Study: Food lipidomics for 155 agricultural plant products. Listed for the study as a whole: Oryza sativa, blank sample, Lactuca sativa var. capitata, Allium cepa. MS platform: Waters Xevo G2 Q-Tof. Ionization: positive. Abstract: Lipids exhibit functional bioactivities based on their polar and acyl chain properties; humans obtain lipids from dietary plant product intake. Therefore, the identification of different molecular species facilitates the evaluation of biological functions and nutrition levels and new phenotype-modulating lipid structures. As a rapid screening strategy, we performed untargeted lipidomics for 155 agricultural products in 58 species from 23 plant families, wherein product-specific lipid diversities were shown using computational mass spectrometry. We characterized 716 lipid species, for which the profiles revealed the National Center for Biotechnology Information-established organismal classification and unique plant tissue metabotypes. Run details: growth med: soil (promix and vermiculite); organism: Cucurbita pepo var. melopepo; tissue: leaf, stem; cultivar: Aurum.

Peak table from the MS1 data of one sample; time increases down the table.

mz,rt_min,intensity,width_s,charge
171.150,0.57,3.6e2,3,-
255.158,0.57,6.6e2,2,-
364.076,0.57,4.4e2,4,-
170.129,0.57,3.0e2,3,-
535.204,0.57,3.2e2,2,-
257.192,0.60,3.2e2,4,-
184.100,0.61,1.1e3,4,-
144.977,0.61,7.8e2,4,-
275.203,0.62,1.0e3,12,1
182.987,0.65,5.5e2,4,-
190.964,0.65,4.4e2,6,-
226.200,0.66,6.5e2,7,-
197.002,0.68,8.4e2,10,-
293.211,0.68,4.3e2,5,-
274.029,0.68,2.9e2,4,-
213.150,0.69,4.0e2,6,-
146.984,0.70,7.3e2,2,-
149.021,0.70,3.1e2,2,-
167.995,0.71,1.1e3,6,-
149.933,0.71,7.2e2,15,-
155.972,0.73,3.6e2,5,-
274.046,0.73,3.1e2,1,-
188.960,0.73,8.6e2,7,-
129.105,0.73,2.9e2,1,-
182.987,0.73,6.7e2,3,-
147.933,0.74,8.1e2,16,-
181.124,0.74,7.1e2,6,-
343.228,0.74,3.3e2,2,-
257.167,0.75,5.3e2,8,-
267.143,0.75,3.4e2,3,-
213.159,0.75,3.1e2,3,-
283.180,0.75,3.0e2,3,-
202.124,0.76,1.2e3,9,-
184.103,0.76,5.7e2,6,-
275.199,0.77,3.5e2,4,-
284.191,0.77,2.9e2,4,-
228.068,0.78,8.1e2,6,-
185.107,0.78,7.9e2,6,1
229.059,0.78,3.7e2,7,-
334.292,0.79,6.2e2,4,-
288.286,0.82,9.3e2,3,-
170.135,0.82,3.2e2,4,-
244.259,0.82,2.8e2,4,-
202.120,0.83,6.2e2,2,-
149.933,0.85,8.4e2,13,-
181.124,0.86,1.1e3,7,-
230.246,0.86,3.5e2,6,-
182.121,0.86,3.3e2,3,-
170.124,0.86,3.3e2,5,-
141.961,0.86,2.9e2,2,-
182.988,0.87,5.8e2,3,-
288.291,0.88,5.5e2,2,-
171.148,0.88,3.3e2,2,-
155.975,0.88,4.0e2,10,-
153.127,0.88,3.3e2,4,-
270.202,0.88,4.4e2,1,-
135.119,0.88,3.4e2,5,-
147.934,0.89,8.6e2,3,-
228.171,0.89,2.9e2,3,-
190.960,0.90,9.0e2,4,-
288.289,0.90,6.3e2,2,-
293.214,0.91,3.0e2,6,-
325.241,0.91,5.8e2,2,-
244.262,0.92,5.4e2,2,-
146.983,0.92,4.8e2,5,-
182.984,0.92,4.4e2,2,-
135.118,0.92,3.5e2,2,-
325.233,0.93,5.3e2,3,-
299.175,0.93,3.3e2,3,-
219.172,0.93,3.2e2,2,-
190.950,0.93,3.3e2,2,-
351.254,0.93,2.9e2,3,-
249.194,0.94,3.7e2,6,-
197.003,0.94,5.1e2,6,-
118.088,0.95,4.4e2,3,-
182.989,0.95,3.4e2,2,-
435.298,0.95,5.2e2,3,-
294.207,0.96,1.0e3,5,-
171.150,0.97,4.5e2,4,-
293.207,0.97,3.8e2,3,-
277.169,0.97,3.3e2,2,-
199.169,0.98,3.9e2,1,-
147.931,0.99,9.6e2,6,-
279.090,0.99,3.6e2,2,-
220.166,1.00,5.6e2,4,-
453.316,1.00,3.6e2,2,-
118.085,1.00,3.5e2,3,-
221.117,1.00,1.3e3,7,1
269.196,1.00,5.1e2,1,-
203.107,1.00,3.1e2,4,-
181.122,1.01,7.9e2,1,-
155.977,1.01,5.2e2,1,-
149.931,1.01,8.1e2,10,-
188.958,1.02,7.3e2,2,-
171.147,1.02,3.6e2,4,-
283.182,1.02,3.1e2,2,-
171.153,1.02,2.8e2,2,-
190.957,1.03,1.2e3,4,-
277.176,1.03,1.0e3,2,-
241.203,1.03,4.7e2,1,-
391.281,1.03,3.0e2,3,-
199.172,1.03,2.9e2,1,-
146.980,1.03,5.7e2,7,-
170.129,1.03,5.1e2,4,-
375.240,1.03,5.0e2,2,-
197.000,1.04,5.9e2,3,-
277.181,1.05,4.4e2,8,-
358.287,1.05,3.2e2,3,-
155.974,1.05,3.2e2,4,-
412.288,1.05,6.0e2,2,-
221.121,1.06,5.7e2,3,-
147.934,1.07,9.1e2,2,-
182.987,1.08,3.3e2,3,-
375.240,1.09,1.0e3,3,-
190.957,1.09,7.9e2,7,-
219.169,1.09,4.3e2,2,-
197.001,1.10,6.7e2,5,-
279.174,1.10,3.7e2,2,-
182.983,1.11,4.6e2,2,-
376.246,1.11,2.9e2,1,-
600.408,1.11,3.2e2,7,-
374.229,1.12,9.0e2,4,-
171.150,1.12,2.9e2,6,-
269.201,1.13,1.5e3,4,-
188.958,1.13,9.9e2,6,-
599.405,1.13,5.6e2,4,-
268.196,1.14,3.8e2,3,-
297.191,1.15,8.1e2,2,-
182.986,1.15,3.2e2,4,-
375.239,1.15,1.5e3,3,-
269.198,1.15,1.2e3,3,-
297.197,1.15,8.5e2,5,-
324.195,1.16,7.1e2,2,-
376.248,1.16,4.0e2,2,-
275.199,1.16,1.0e3,3,-
374.236,1.16,9.9e2,7,-
324.200,1.16,6.4e2,3,-
316.294,1.16,3.9e2,2,-
219.174,1.17,4.6e2,2,-
316.325,1.17,3.9e2,2,-
141.088,1.17,3.2e2,2,-
268.201,1.17,2.8e2,3,-
391.279,1.17,3.5e2,2,-
196.998,1.17,5.1e2,2,-
277.215,1.18,1.4e3,5,1
219.164,1.18,5.0e2,3,-
373.254,1.19,3.6e2,3,-
308.166,1.20,4.9e2,5,-
118.085,1.20,3.8e2,2,-
200.201,1.20,7.0e2,2,-
316.318,1.20,6.1e2,1,-
324.189,1.20,5.5e2,3,-
373.231,1.20,2.8e2,2,-
297.190,1.21,3.7e2,2,-
188.958,1.21,7.2e2,3,-
267.180,1.21,3.5e2,2,-
182.986,1.22,4.7e2,1,-
129.101,1.22,3.1e2,2,-
311.115,1.22,5.7e2,2,-
170.131,1.22,3.4e2,2,-
310.122,1.23,7.9e2,6,-
324.194,1.23,5.8e2,2,-
308.172,1.23,3.5e2,4,-
197.000,1.23,1.1e3,2,-
275.197,1.23,6.4e2,2,-
322.285,1.23,4.8e2,3,-
293.209,1.23,4.6e2,4,-
190.958,1.23,8.5e2,4,-
105.001,1.24,1.4e3,6,-
200.199,1.24,6.6e2,5,-
235.045,1.24,6.8e2,3,-
211.108,1.24,3.7e2,2,-
167.031,1.25,4.0e2,1,-
171.152,1.25,3.4e2,2,-
200.203,1.26,7.0e2,2,-
245.174,1.26,4.1e2,2,-
161.063,1.26,1.4e3,2,-
188.957,1.26,9.0e2,6,-
167.039,1.26,4.9e2,2,-
331.099,1.27,7.1e2,6,-
205.086,1.27,9.5e2,6,-
191.066,1.27,4.9e2,2,-
207.048,1.27,4.6e2,4,-
170.129,1.28,6.2e2,10,-
601.411,1.28,4.6e2,3,-
167.029,1.28,4.0e2,3,-
301.996,1.28,2.9e2,1,-
191.074,1.28,5.9e2,2,-
300.991,1.29,3.3e2,5,-
223.102,1.29,2.9e2,2,-
209.081,1.29,8.3e2,5,-
265.142,1.29,6.6e2,4,-
150.032,1.29,3.7e2,3,-
235.038,1.29,3.0e2,2,-
317.285,1.29,1.4e3,6,-
171.147,1.29,5.1e2,2,-
281.162,1.30,1.1e3,1,-
282.165,1.30,4.2e2,3,-
335.264,1.30,4.0e2,3,-
150.024,1.30,3.4e2,3,-
